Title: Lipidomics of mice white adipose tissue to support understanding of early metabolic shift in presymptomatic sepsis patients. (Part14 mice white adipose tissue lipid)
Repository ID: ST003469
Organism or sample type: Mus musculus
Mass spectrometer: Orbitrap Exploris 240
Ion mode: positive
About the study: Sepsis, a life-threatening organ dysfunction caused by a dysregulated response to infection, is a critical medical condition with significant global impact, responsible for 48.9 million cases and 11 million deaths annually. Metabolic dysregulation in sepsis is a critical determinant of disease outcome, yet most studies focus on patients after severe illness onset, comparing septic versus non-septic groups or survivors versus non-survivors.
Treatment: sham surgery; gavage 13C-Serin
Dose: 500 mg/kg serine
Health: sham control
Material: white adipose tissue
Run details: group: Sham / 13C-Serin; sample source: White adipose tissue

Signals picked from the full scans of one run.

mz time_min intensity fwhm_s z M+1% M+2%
1385.976 10.51 7.0e5 7 - - -
1021.215 10.52 1.8e6 9 - - -
662.535 10.52 1.7e6 12 - - -
736.473 10.52 1.6e6 11 - - -
753.562 10.52 1.3e6 12 - - -
1039.314 10.52 1.2e6 13 - - -
227.448 10.54 2.3e6 5 - - -
227.454 10.54 1.3e6 5 - - -
1345.937 10.55 1.8e6 7 - - -
439.415 10.55 1.8e6 9 1 32 -
778.587 10.55 1.3e6 9 1 65 -
766.537 10.55 1.0e6 14 1 46 -
1348.887 10.55 9.6e5 8 - - -
1384.972 10.55 7.6e5 7 - - -
607.392 10.55 6.9e5 12 - - -
701.410 10.56 5.4e6 11 1 48 19
1370.957 10.56 1.4e6 7 1 93 43
737.477 10.56 9.1e5 10 - - -
1403.004 10.56 8.1e5 8 - - -
433.404 10.56 6.8e5 10 - - -
694.497 10.57 1.9e6 10 1 45 -
721.508 10.57 1.8e6 8 - - -
1347.882 10.58 1.2e6 5 - - -
680.557 10.58 7.1e5 5 - - -
794.569 10.60 6.2e6 10 1 52 21
678.567 10.65 1.5e6 10 1 41 -
562.517 10.66 1.9e6 11 - - -
340.293 10.66 8.3e5 11 - - -
461.435 10.66 8.0e5 9 1 32 -
666.567 10.68 1.1e6 13 - - -
490.434 10.68 8.3e5 11 - - -
984.236 10.69 1.7e6 9 1 95 101
577.483 10.69 7.0e5 12 - - -
615.439 10.70 6.2e6 11 1 39 12
790.612 10.70 1.0e6 15 1 47 -
563.520 10.70 7.2e5 10 1 31 -
339.289 10.71 3.5e6 11 - - -
489.430 10.71 2.4e6 10 - - -
613.625 10.71 1.2e6 8 1 46 12
706.598 10.71 7.5e5 9 - - -
636.557 10.72 5.0e6 10 1 41 10
624.520 10.72 1.4e6 13 1 42 14
682.540 10.72 9.7e5 9 - - -
734.630 10.72 9.2e5 10 1 42 -
365.269 10.72 7.2e5 18 - - -
659.465 10.73 1.7e6 10 - - -
675.439 10.73 1.5e6 9 1 45 -
698.572 10.78 8.1e5 9 1 39 -
656.525 10.79 6.3e6 20 1 44 -
661.482 10.79 2.4e6 12 1 47 12
677.455 10.79 1.6e6 11 1 48 17
684.557 10.79 1.3e6 12 1 41 -
824.614 10.79 1.3e6 16 1 52 -
736.644 10.79 8.3e5 10 1 58 -
680.582 10.80 1.8e6 13 1 49 14
822.637 10.83 1.4e6 15 1 61 -
662.572 10.85 1.1e6 9 1 43 -
582.546 10.85 9.7e5 11 1 42 -
655.470 10.87 1.8e6 9 1 40 13
639.496 10.89 3.3e6 10 1 43 9
798.600 10.89 1.5e6 11 1 53 -
834.220 10.89 1.3e6 10 1 77 69
837.620 10.89 1.0e6 11 - - -
479.446 10.90 1.1e6 10 1 35 -
554.478 10.90 7.0e5 17 - - -
680.524 10.91 9.4e5 29 - - -
836.617 10.92 1.9e6 11 - - -
770.568 10.93 1.2e6 12 1 43 -
829.679 10.94 1.3e6 12 1 67 21
794.607 10.94 9.2e5 11 1 51 -
801.653 10.95 7.5e5 10 1 57 -
599.504 10.96 1.3e6 11 1 43 13
616.530 10.97 2.1e6 9 1 44 8
640.530 10.98 1.6e6 19 1 48 -
621.486 10.98 8.4e5 10 1 46 17
774.544 11.00 8.4e5 11 1 46 -
535.434 11.00 7.1e5 21 - - -
465.430 11.01 2.4e6 21 1 35 -
403.284 11.01 1.1e6 9 1 27 -
427.284 11.01 7.2e5 10 - - -
647.465 11.03 2.2e6 9 1 45 -
618.510 11.03 1.6e6 25 1 48 -
510.488 11.03 7.0e5 15 1 37 -
467.446 11.08 1.7e6 11 1 37 6
748.612 11.12 1.2e6 19 1 19 -
489.429 11.12 9.7e5 11 1 33 -
645.505 11.13 9.8e5 11 1 44 -
652.551 11.13 8.6e5 13 1 41 -
694.598 11.14 7.4e5 10 1 41 -
624.520 11.15 3.7e6 13 - - -
640.554 11.15 1.8e6 11 1 43 -
1044.204 11.15 1.0e6 25 1 95 92
838.632 11.16 1.4e6 27 1 60 -
762.593 11.16 7.2e5 3 - - -
782.569 11.16 7.1e5 10 - - -
758.569 11.16 6.9e5 3 1 57 -
674.536 11.17 1.4e6 9 1 46 -
540.499 11.17 1.2e6 10 1 38 9
596.561 11.17 1.1e6 11 1 39 9
523.472 11.18 1.8e6 10 1 36 8
625.523 11.18 1.5e6 15 1 28 -
629.476 11.18 1.2e6 13 - - -
559.433 11.18 1.1e6 11 - - -
801.618 11.18 8.6e5 21 1 28 -
680.583 11.20 1.1e6 14 - - -
545.454 11.20 9.7e5 10 1 38 -
568.530 11.20 6.9e5 10 1 37 -
824.616 11.23 2.5e6 13 1 55 16
800.616 11.23 1.7e6 25 - - -
702.542 11.25 1.3e6 12 1 47 10
403.284 11.27 2.1e6 10 - - -
778.572 11.31 1.3e6 29 1 49 -
554.515 11.31 1.2e6 9 1 41 -
658.541 11.32 3.4e6 14 - - -
672.557 11.32 1.7e6 14 1 49 -
537.488 11.32 7.5e5 9 - - -
559.470 11.33 1.4e6 10 1 34 7
590.515 11.35 2.0e6 9 1 40 -
659.544 11.35 1.5e6 13 - - -
361.274 11.35 1.3e6 9 1 22 -
676.524 11.35 1.1e6 11 - - -
580.494 11.36 2.3e6 11 1 39 -
401.269 11.36 1.0e6 10 1 29 -
564.535 11.37 8.7e5 11 1 37 -
834.220 11.38 4.7e6 11 1 82 68
582.546 11.38 9.0e5 13 1 40 -
585.449 11.43 1.0e6 21 1 39 -
561.449 11.44 1.8e6 14 1 37 -
556.494 11.44 1.5e6 26 1 35 -
827.665 11.45 9.5e5 15 1 56 -
754.575 11.51 5.6e6 12 1 47 13
796.622 11.52 1.8e6 15 1 53 -
650.536 11.53 1.7e6 32 1 44 -
495.477 11.54 2.3e6 10 1 34 7
517.460 11.54 8.0e5 11 1 40 -
744.553 11.55 1.5e6 13 1 49 18
772.621 11.55 1.1e6 24 - - -
568.567 11.56 1.1e6 11 1 46 9
697.537 11.56 9.8e5 11 1 46 -
512.504 11.56 9.5e5 10 1 37 -
554.551 11.56 7.1e5 10 1 37 -
692.583 11.57 2.5e6 21 1 46 -
582.509 11.57 1.4e6 13 1 38 -
540.535 11.57 7.9e5 11 1 38 -
748.646 11.58 1.6e6 17 1 53 -
587.465 11.58 8.7e5 12 1 44 -
611.466 11.61 1.5e6 23 1 44 -
616.530 11.61 8.2e5 32 1 47 -
720.615 11.64 1.0e6 14 1 38 -
762.600 11.64 9.4e5 13 - - -
606.510 11.65 3.1e6 31 1 43 -
724.525 11.66 1.4e6 12 1 41 18
766.612 11.66 9.1e5 15 1 48 -
718.600 11.67 3.9e6 9 1 54 -
627.439 11.67 8.3e5 23 1 37 17
641.454 11.68 1.7e6 9 1 35 12
722.528 11.68 9.6e5 11 1 51 -
673.481 11.68 8.5e5 16 1 46 -
663.454 11.70 4.7e6 14 1 51 12
625.481 11.70 3.1e6 11 1 45 11
676.587 11.70 2.6e6 11 1 45 -
668.525 11.70 2.2e6 19 - - -
662.572 11.70 2.0e6 13 1 43 -
571.509 11.70 7.6e5 9 1 50 -
648.557 11.71 4.7e6 9 1 40 8
800.616 11.71 2.7e6 14 1 44 -
708.512 11.71 2.6e6 9 1 49 16
660.557 11.71 2.3e6 7 1 44 -
794.569 11.71 1.5e6 12 1 56 24
634.540 11.71 1.5e6 21 - - -
684.556 11.71 7.5e5 24 - - -
584.525 11.71 7.2e5 10 - - -
669.528 11.73 9.8e5 19 - - -
637.481 11.74 2.1e6 11 1 46 11
653.455 11.75 1.2e6 11 1 40 14
674.572 11.75 6.8e5 9 - - -
772.576 11.75 6.7e5 13 - - -
770.569 11.78 4.5e6 14 1 47 -
633.529 11.78 2.3e6 24 - - -
750.661 11.78 1.2e6 13 1 53 -
732.554 11.78 1.1e6 14 - - -
1045.204 11.78 7.9e5 17 1 90 58
1044.203 11.79 7.4e5 18 - - -
479.482 11.80 6.8e5 11 - - -
722.630 11.83 7.4e5 16 1 46 -
778.598 11.86 9.9e5 10 1 45 -
694.598 11.88 3.4e6 13 1 51 -
656.525 11.88 3.1e6 32 1 46 -
699.553 11.88 1.4e6 14 - - -
586.520 11.88 8.2e5 9 1 43 -
700.552 11.89 4.0e6 12 1 46 -
395.388 11.89 1.0e6 10 1 25 -
705.507 11.89 9.1e5 15 1 50 -
575.504 11.91 1.4e6 10 1 44 9
592.530 11.91 8.0e5 10 1 44 -
618.510 11.96 5.4e6 10 1 42 -
632.525 11.96 5.0e6 25 - - -
403.284 11.96 7.7e5 11 - - -
759.638 11.97 2.7e6 14 1 53 -
862.632 11.97 8.0e5 14 - - -
639.439 11.98 1.1e6 11 1 40 -
623.465 11.99 1.5e6 10 1 43 -
785.653 12.01 1.6e6 14 1 57 -
728.558 12.02 4.4e6 16 1 46 12
778.574 12.04 1.4e6 12 1 54 -
628.529 12.05 8.4e5 11 - - -
615.487 12.06 1.8e6 12 - - -
987.236 12.06 9.5e5 11 1 51 19
650.572 12.07 6.1e6 10 1 46 11
984.237 12.07 1.6e6 12 1 94 88
1203.971 12.07 7.6e5 8 1 90 42
622.541 12.07 6.9e5 10 1 48 -
353.305 12.08 4.9e6 12 1 23 4
591.499 12.08 1.2e6 11 1 44 -
379.284 12.08 1.1e6 13 1 28 -
782.569 12.08 8.9e5 12 1 53 -
489.430 12.09 3.8e6 11 1 37 -
587.465 12.09 1.3e6 13 1 41 -
765.610 12.09 7.5e5 13 - - -
582.510 12.10 2.7e6 12 1 41 -
784.582 12.12 7.8e5 13 1 51 -
495.477 12.18 1.2e6 14 1 35 -
1044.204 12.19 7.0e5 11 1 101 95
697.538 12.22 3.4e6 11 1 46 -
713.511 12.22 1.1e6 11 - - -
748.645 12.24 3.9e6 12 1 55 -
720.615 12.24 2.1e6 21 1 49 -
734.632 12.25 9.2e5 13 - - -
740.266 12.27 1.0e6 10 1 66 54
449.435 12.38 7.0e5 13 1 36 -
503.446 12.38 6.8e5 11 1 46 -
750.661 12.39 5.2e6 11 1 53 -
699.553 12.39 4.2e6 11 1 48 12
639.539 12.39 2.1e6 17 - - -
715.528 12.39 1.5e6 10 1 44 21
680.583 12.39 8.3e5 20 1 47 -
744.616 12.40 4.2e6 13 1 57 -
798.636 12.40 8.5e5 14 1 60 -
722.629 12.42 4.1e6 9 1 50 17
666.566 12.42 2.3e6 15 - - -
202.078 12.42 2.2e6 34 - - -
743.591 12.42 7.8e5 13 - - -
736.647 12.43 1.4e6 11 - - -
526.483 12.43 7.6e5 16 - - -
638.536 12.44 4.9e6 16 - - -
643.491 12.44 1.9e6 18 1 46 -
746.626 12.44 7.4e5 16 - - -
752.669 12.44 7.3e5 11 1 22 -
667.570 12.45 9.1e5 13 - - -
754.575 12.46 1.0e6 13 1 51 -
670.541 12.46 7.3e5 14 - - -
659.465 12.49 1.2e6 16 1 50 -
616.530 12.49 8.5e5 12 - - -
815.669 12.49 8.5e5 11 - - -
810.599 12.52 5.6e6 12 1 47 14
826.572 12.52 1.0e6 11 1 48 23
872.569 12.52 7.7e5 13 1 49 15
785.653 12.55 1.1e6 12 1 59 18
920.330 12.55 1.0e6 11 1 59 74
908.239 12.65 1.7e6 11 1 84 75
713.592 12.67 8.9e5 10 1 36 -
645.529 12.68 1.1e6 14 - - -
649.481 12.68 8.1e5 18 - - -
686.565 12.69 1.6e6 14 - - -
698.572 12.72 5.8e6 10 1 48 12
644.526 12.72 2.6e6 13 - - -
712.587 12.72 1.7e6 11 - - -
427.284 12.73 5.2e6 10 1 30 6
584.562 12.73 7.3e5 11 - - -
988.235 12.74 8.8e5 13 1 50 20
984.237 12.75 3.2e6 13 1 90 -
1040.299 12.76 1.6e6 10 1 87 83
1043.298 12.79 8.2e5 11 - - -
691.570 12.80 1.0e6 13 - - -
695.523 12.83 6.9e5 14 1 50 21
634.541 12.84 4.0e6 12 1 41 -
690.567 12.84 2.2e6 13 - - -
660.556 12.84 2.0e6 12 1 45 -
365.269 12.84 1.0e6 11 1 28 -
746.630 12.84 9.0e5 15 - - -
651.576 12.84 7.4e5 12 - - -
599.465 12.85 5.5e6 11 1 42 10
831.695 12.85 1.2e6 15 1 52 18
615.439 12.86 3.1e6 11 1 41 14
639.497 12.86 1.5e6 14 1 44 -
606.510 12.87 7.7e5 14 1 41 -
622.541 12.88 3.2e6 11 1 40 -
864.648 12.88 2.0e6 18 1 58 17
838.632 12.89 2.7e6 17 1 57 -
566.551 12.89 9.7e5 13 1 42 -
655.470 12.89 6.7e5 13 - - -
540.535 12.94 7.4e5 15 - - -
986.236 13.05 2.8e6 9 1 62 -
1040.300 13.05 7.5e5 9 1 97 -
710.571 13.06 2.6e6 10 1 49 -
638.608 13.07 1.2e6 7 1 46 12
703.470 13.08 3.1e6 11 - - -
623.501 13.08 1.2e6 7 1 48 -
703.571 13.08 1.0e6 6 - - -
649.481 13.08 7.5e5 10 1 55 -
615.496 13.09 3.7e6 5 1 38 -
688.499 13.09 2.8e6 10 - - -
644.525 13.09 2.7e6 7 1 45 -
618.546 13.09 2.4e6 6 1 46 -
601.519 13.09 2.3e6 6 1 47 9
639.497 13.10 5.4e6 5 1 41 -
774.661 13.10 3.6e6 7 1 50 -
615.439 13.10 3.5e6 7 1 43 12
337.237 13.10 1.9e6 5 1 17 -
664.623 13.10 1.6e6 6 1 53 -
203.179 13.10 1.6e6 10 - - -
587.465 13.10 1.4e6 7 1 42 -
577.483 13.10 1.2e6 5 1 29 -
631.470 13.10 1.2e6 6 1 41 -
521.493 13.10 1.1e6 7 1 40 -
760.648 13.10 8.4e5 7 - - -
240.269 13.10 7.4e5 5 - - -
655.470 13.11 2.0e6 6 1 40 -
723.556 13.11 2.0e6 6 1 45 -
582.545 13.11 1.4e6 11 1 43 -
617.514 13.11 1.3e6 5 1 38 -
662.608 13.11 1.2e6 6 1 40 -
575.465 13.11 6.9e5 32 - - -
582.510 13.12 3.0e6 6 1 44 -
774.253 13.13 5.1e6 5 1 67 58
676.588 13.13 4.8e6 10 1 48 -
685.480 13.13 3.5e6 8 1 43 -
667.177 13.13 1.8e6 5 1 57 44
757.226 13.13 1.2e6 5 - - -
738.626 13.13 1.2e6 4 1 53 -
758.227 13.13 1.2e6 4 - - -
687.496 13.15 6.3e6 10 - - -
746.630 13.15 6.3e6 5 1 53 -
695.522 13.15 6.2e6 5 1 41 13
706.598 13.15 5.5e6 9 1 52 -
732.614 13.15 3.4e6 4 1 44 -
554.551 13.15 2.7e6 5 1 41 -
711.496 13.15 2.5e6 5 1 52 -
704.474 13.15 1.6e6 11 - - -
724.588 13.15 1.6e6 9 - - -
824.652 13.15 1.4e6 5 1 49 -
427.284 13.15 1.2e6 9 1 45 -
759.227 13.15 1.0e6 6 1 65 -
699.553 13.15 8.9e5 8 - - -
533.433 13.15 7.3e5 4 - - -
778.576 13.15 7.2e5 8 - - -
662.572 13.16 6.2e6 10 1 48 -
540.535 13.16 2.9e6 5 1 33 -
517.460 13.16 2.7e6 5 1 33 -
725.568 13.16 1.6e6 14 1 49 -
761.652 13.16 1.2e6 7 - - -
638.535 13.16 1.0e6 5 1 48 -
689.502 13.16 8.8e5 10 - - -
449.436 13.16 8.1e5 7 - - -
756.614 13.16 8.0e5 3 - - -
648.556 13.17 6.2e6 7 1 53 -
776.675 13.17 3.5e6 6 1 50 -
784.645 13.17 1.5e6 5 1 73 -
238.253 13.17 1.3e6 6 - - -
716.556 13.17 1.3e6 5 - - -
603.498 13.17 1.2e6 6 - - -
1039.270 13.17 1.2e6 3 - - -
770.631 13.17 1.1e6 4 - - -
749.511 13.17 1.1e6 5 - - -
836.616 13.17 8.0e5 6 1 79 -
796.335 13.17 7.5e5 9 - - -
641.455 13.18 6.4e6 5 1 39 -
365.269 13.18 3.1e6 6 1 20 -
733.539 13.18 2.6e6 5 1 52 -
1073.460 13.18 2.2e6 3 - - -
1073.187 13.18 1.8e6 3 - - -
1073.430 13.18 1.5e6 3 - - -
754.574 13.18 1.3e6 7 - - -
299.062 13.18 1.2e6 3 - - -
745.549 13.18 8.3e5 7 - - -
682.635 13.18 8.2e5 3 - - -
727.539 13.18 7.9e5 5 - - -
869.646 13.18 7.4e5 8 - - -
758.058 13.18 6.9e5 5 - - -
752.558 13.18 6.8e5 8 - - -
890.663 13.19 3.3e6 5 1 44 -
768.552 13.19 3.2e6 5 1 59 -
1094.238 13.19 2.7e6 4 1 104 72
762.661 13.19 2.6e6 8 - - -
1113.334 13.19 2.4e6 5 - - -
1073.156 13.19 2.3e6 3 1 77 65
1093.237 13.19 2.3e6 5 - - -
789.079 13.19 1.6e6 4 - - -
359.029 13.19 1.4e6 4 - - -
355.070 13.19 1.3e6 5 - - -
1135.255 13.19 1.3e6 4 - - -
1075.458 13.19 1.2e6 3 - - -
1099.320 13.19 1.2e6 5 - - -
755.578 13.19 1.1e6 5 - - -
819.658 13.19 1.0e6 3 - - -
741.544 13.19 9.4e5 12 - - -
790.534 13.19 8.7e5 5 - - -
1137.253 13.19 7.4e5 5 - - -
268.978 13.19 7.1e5 3 - - -
840.115 13.19 7.0e5 3 - - -
